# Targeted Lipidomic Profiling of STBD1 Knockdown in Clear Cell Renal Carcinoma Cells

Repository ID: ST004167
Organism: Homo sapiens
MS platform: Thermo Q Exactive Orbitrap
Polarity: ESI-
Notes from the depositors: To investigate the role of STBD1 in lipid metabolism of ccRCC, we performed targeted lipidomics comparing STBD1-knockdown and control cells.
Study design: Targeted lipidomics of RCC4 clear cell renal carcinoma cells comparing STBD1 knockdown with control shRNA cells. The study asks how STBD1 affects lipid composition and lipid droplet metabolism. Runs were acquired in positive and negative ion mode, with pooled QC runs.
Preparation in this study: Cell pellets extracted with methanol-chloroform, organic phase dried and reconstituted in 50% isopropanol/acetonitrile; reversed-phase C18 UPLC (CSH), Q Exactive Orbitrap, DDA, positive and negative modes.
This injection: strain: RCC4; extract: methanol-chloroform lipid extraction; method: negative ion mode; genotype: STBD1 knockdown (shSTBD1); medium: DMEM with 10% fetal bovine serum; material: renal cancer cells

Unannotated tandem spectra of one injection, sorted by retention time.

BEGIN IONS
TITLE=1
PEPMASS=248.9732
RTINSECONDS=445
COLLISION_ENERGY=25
248.973 100
112.984 2
END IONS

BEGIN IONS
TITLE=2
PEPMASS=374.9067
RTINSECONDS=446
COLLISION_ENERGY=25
102.955 100
97.476 98
112.984 37
126.155 19
220.432 19
214.615 18
84.558 18
END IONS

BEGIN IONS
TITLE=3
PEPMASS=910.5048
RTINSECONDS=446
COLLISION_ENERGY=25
112.984 100
581.051 19
241.011 19
580.974 11
379.927 10
172.003 10
207.870 9
440.208 9
315.876 9
464.022 8
END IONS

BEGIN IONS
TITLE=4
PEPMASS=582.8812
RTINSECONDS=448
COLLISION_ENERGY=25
242.944 100
581.074 83
580.992 68
581.161 49
310.095 45
340.901 37
END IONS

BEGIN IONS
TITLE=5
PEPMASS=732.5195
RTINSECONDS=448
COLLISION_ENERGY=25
732.513 100
614.239 72
255.233 60
645.450 56
458.414 52
493.929 49
377.280 48
157.057 47
END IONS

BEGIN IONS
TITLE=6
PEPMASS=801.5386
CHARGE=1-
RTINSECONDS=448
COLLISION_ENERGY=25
112.984 100
673.527 14
492.571 7
86.000 6
203.905 6
125.024 6
82.956 6
125.964 5
END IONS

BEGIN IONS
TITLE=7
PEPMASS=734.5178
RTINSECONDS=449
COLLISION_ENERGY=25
674.532 100
168.042 16
78.957 3
94.078 3
205.887 3
END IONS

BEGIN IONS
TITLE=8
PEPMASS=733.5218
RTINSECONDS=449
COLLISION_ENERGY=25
673.529 100
168.042 18
78.958 5
END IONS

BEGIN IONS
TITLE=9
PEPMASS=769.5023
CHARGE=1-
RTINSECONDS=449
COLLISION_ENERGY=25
303.235 100
769.495 57
255.233 40
618.842 27
645.322 24
538.438 22
174.796 19
174.034 19
END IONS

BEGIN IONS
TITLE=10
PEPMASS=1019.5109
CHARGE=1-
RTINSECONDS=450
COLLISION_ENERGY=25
883.534 100
283.264 19
241.011 18
812.849 17
546.816 16
323.911 16
END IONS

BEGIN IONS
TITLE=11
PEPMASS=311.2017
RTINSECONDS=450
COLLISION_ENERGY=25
311.199 100
174.955 86
149.097 11
305.681 7
240.031 6
END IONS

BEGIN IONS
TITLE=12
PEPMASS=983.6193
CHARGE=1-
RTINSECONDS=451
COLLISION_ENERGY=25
983.614 100
580.982 47
340.393 15
581.065 14
135.018 13
END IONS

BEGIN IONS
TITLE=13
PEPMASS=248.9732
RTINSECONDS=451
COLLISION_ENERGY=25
248.973 100
112.984 2
END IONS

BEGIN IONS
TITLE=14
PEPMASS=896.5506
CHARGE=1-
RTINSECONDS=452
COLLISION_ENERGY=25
828.562 100
288.292 18
241.216 17
241.012 15
539.265 13
377.210 11
152.995 6
92.064 6
297.038 4
223.001 4
503.831 3
172.899 3
END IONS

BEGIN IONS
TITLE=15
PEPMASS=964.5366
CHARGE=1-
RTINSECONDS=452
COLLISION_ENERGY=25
828.562 100
241.012 17
288.293 17
539.260 11
241.217 10
377.209 10
92.064 8
727.662 7
238.924 7
347.981 7
379.165 6
420.012 6
761.641 6
END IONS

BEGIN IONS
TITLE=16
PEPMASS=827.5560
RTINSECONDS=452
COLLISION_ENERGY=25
827.557 100
241.217 36
241.012 32
287.286 29
377.210 20
152.995 19
223.001 11
821.848 10
278.322 10
526.197 9
556.662 9
299.075 9
539.267 9
764.881 8
316.852 8
258.069 8
189.028 7
END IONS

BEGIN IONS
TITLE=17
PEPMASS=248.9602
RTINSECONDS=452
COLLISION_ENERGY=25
112.984 100
END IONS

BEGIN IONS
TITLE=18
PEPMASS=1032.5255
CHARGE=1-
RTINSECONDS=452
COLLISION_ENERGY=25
828.566 100
398.969 19
483.825 15
288.293 14
330.981 14
377.212 14
921.409 14
400.151 14
262.994 13
334.805 12
90.084 12
590.419 12
153.096 11
END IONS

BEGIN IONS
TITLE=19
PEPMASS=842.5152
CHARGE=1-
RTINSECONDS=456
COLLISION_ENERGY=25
112.984 100
581.011 61
636.690 17
475.433 17
END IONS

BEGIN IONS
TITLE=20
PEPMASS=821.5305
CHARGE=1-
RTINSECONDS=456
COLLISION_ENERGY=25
283.265 100
821.521 59
327.234 31
152.995 11
241.012 10
255.233 7
281.247 6
229.195 5
329.250 5
608.954 5
267.232 5
534.040 5
84.886 4
END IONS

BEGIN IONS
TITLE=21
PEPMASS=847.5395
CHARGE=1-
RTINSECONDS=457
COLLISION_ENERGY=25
847.538 100
309.279 47
281.248 24
241.012 24
327.233 17
267.233 12
152.995 11
417.244 10
283.242 10
207.976 9
306.297 8
276.703 8
298.805 8
END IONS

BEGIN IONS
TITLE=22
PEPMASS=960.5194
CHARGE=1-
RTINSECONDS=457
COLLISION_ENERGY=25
112.984 100
377.746 8
422.393 7
198.923 7
END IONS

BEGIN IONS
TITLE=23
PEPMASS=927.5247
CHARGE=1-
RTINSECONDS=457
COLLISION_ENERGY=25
859.528 100
710.800 30
102.955 29
116.158 25
223.003 25
207.796 25
511.448 24
89.949 24
221.986 23
END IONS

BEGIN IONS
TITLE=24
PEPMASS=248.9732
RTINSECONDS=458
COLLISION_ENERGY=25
248.973 100
112.984 1
END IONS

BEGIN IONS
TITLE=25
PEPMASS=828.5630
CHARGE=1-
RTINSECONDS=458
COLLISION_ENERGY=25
828.566 100
241.012 34
241.217 32
288.291 19
377.208 13
101.113 11
307.122 10
170.127 10
END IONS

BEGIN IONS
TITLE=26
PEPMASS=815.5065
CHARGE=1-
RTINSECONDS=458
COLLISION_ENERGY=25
281.249 100
255.233 97
747.517 65
518.378 10
112.984 10
END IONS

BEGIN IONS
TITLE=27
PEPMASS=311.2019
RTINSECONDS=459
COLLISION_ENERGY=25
174.955 100
311.198 91
149.096 24
269.772 9
237.292 7
184.897 7
END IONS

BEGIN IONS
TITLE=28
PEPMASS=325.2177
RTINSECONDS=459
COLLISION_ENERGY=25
325.217 100
279.857 12
163.112 8
316.762 7
END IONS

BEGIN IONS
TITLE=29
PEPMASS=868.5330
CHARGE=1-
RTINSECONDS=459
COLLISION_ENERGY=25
112.984 100
581.020 46
428.960 15
709.120 15
333.753 15
268.242 14
END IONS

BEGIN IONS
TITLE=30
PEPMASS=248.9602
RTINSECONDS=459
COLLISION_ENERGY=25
112.984 100
END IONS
